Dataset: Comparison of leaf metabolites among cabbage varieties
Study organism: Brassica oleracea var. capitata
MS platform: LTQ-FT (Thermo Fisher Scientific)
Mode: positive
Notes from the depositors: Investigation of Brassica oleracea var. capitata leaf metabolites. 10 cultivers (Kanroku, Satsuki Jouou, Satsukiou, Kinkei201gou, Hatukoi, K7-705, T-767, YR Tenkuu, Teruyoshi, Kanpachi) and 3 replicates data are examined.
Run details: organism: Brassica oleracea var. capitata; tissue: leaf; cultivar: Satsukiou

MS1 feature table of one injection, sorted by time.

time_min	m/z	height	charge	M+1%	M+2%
15.02	199.029	5.5e3	-	-	-
15.05	266.232	3.7e4	-	-	-
15.05	541.281	1.8e4	-	-	-
15.05	818.370	5.8e3	-	-	-
15.08	811.904	1.5e4	2	51	-
15.08	612.289	9.4e3	-	-	-
15.08	274.006	7.1e3	-	-	-
15.08	810.954	6.0e3	-	-	-
15.11	811.919	2.8e4	-	-	-
15.11	346.095	1.8e4	-	-	-
15.11	220.117	1.7e4	-	-	-
15.11	469.361	5.7e3	-	-	-
15.14	220.114	1.2e4	-	-	-
15.14	198.185	9.5e3	-	-	-
15.14	381.027	6.3e3	-	-	-
15.21	236.184	4.9e4	-	-	-
15.21	376.042	3.0e4	-	-	-
15.21	1140.654	1.2e4	-	-	-
15.21	746.235	1.1e4	-	-	-
15.21	819.414	9.2e3	-	-	-
15.24	354.070	4.5e4	-	-	-
15.24	266.233	2.7e4	1	24	-
15.24	654.199	2.4e4	-	-	-
15.24	551.853	1.9e4	-	-	-
15.24	493.116	1.2e4	-	-	-
15.24	309.997	9.4e3	-	-	-
15.24	818.898	7.0e3	-	-	-
15.27	1125.683	1.3e4	-	-	-
15.27	354.084	1.1e4	-	-	-
15.27	1104.704	8.2e3	-	-	-
15.27	195.087	7.5e3	-	-	-
15.30	308.000	1.3e4	-	-	-
15.30	294.264	1.2e4	-	-	-
15.30	391.284	1.0e4	-	-	-
15.30	834.407	8.6e3	-	-	-
15.30	198.185	8.1e3	-	-	-
15.33	495.113	1.5e4	-	-	-
15.33	1102.620	8.3e3	-	-	-
15.36	359.749	1.1e4	-	-	-
15.36	1101.766	6.7e3	-	-	-
15.40	503.187	2.9e4	-	-	-
15.40	224.185	1.1e4	-	-	-
15.40	811.440	6.6e3	-	-	-
15.40	552.356	6.3e3	-	-	-
15.44	346.095	1.4e4	-	-	-
15.44	607.264	8.2e3	-	-	-
15.44	378.017	6.6e3	-	-	-
15.48	198.185	1.1e4	-	-	-
15.48	158.081	6.4e3	-	-	-
15.51	469.353	4.8e4	-	-	-
15.51	302.196	9.5e3	-	-	-
15.51	812.417	8.4e3	-	-	-
15.51	1118.764	6.1e3	-	-	-
15.54	324.207	9.5e3	-	-	-
15.54	810.954	8.2e3	-	-	-
15.54	610.305	6.6e3	-	-	-
15.58	308.000	1.2e4	-	-	-
15.58	215.848	7.8e3	-	-	-
15.61	540.946	4.1e4	-	-	-
15.61	266.232	3.8e4	-	-	-
15.61	158.081	1.2e4	-	-	-
15.61	199.108	8.6e3	-	-	-
15.61	726.359	8.5e3	-	-	-
15.64	611.287	3.6e4	-	-	-
15.64	235.183	3.2e4	-	-	-
15.64	1147.756	2.3e4	-	-	-
15.64	249.206	1.4e4	-	-	-
15.64	640.286	8.4e3	-	-	-
15.69	426.099	3.7e4	-	-	-
15.69	610.273	1.5e4	-	-	-
15.69	274.006	9.0e3	-	-	-
15.72	269.808	7.2e3	-	-	-
15.75	392.147	2.1e4	-	-	-
15.75	381.035	2.1e4	-	-	-
15.75	469.339	9.9e3	-	-	-
15.75	207.159	7.7e3	-	-	-
15.75	268.061	5.9e3	-	-	-
15.78	657.265	8.5e3	-	-	-
15.78	267.236	7.5e3	-	-	-
15.82	224.185	1.2e4	-	-	-
15.85	179.875	9.0e3	-	-	-
15.85	294.263	8.9e3	-	-	-
15.85	613.210	6.0e3	-	-	-
15.93	256.175	3.6e4	-	-	-
15.93	256.172	9.7e3	-	-	-
15.93	261.144	7.0e3	-	-	-
15.96	381.035	2.1e4	-	-	-
15.96	199.029	8.6e3	-	-	-
15.96	269.814	8.5e3	-	-	-
15.96	611.214	6.7e3	-	-	-
15.99	256.175	3.6e4	-	-	-
15.99	294.263	1.1e4	-	-	-
16.02	382.029	1.9e4	-	-	-
16.02	1121.730	1.1e4	-	-	-
16.02	1148.760	9.7e3	-	-	-
16.05	1101.736	7.9e3	-	-	-
16.08	470.357	2.2e4	-	-	-
16.08	381.035	2.2e4	-	-	-
16.08	818.913	1.6e4	-	-	-
16.08	469.347	6.4e3	-	-	-
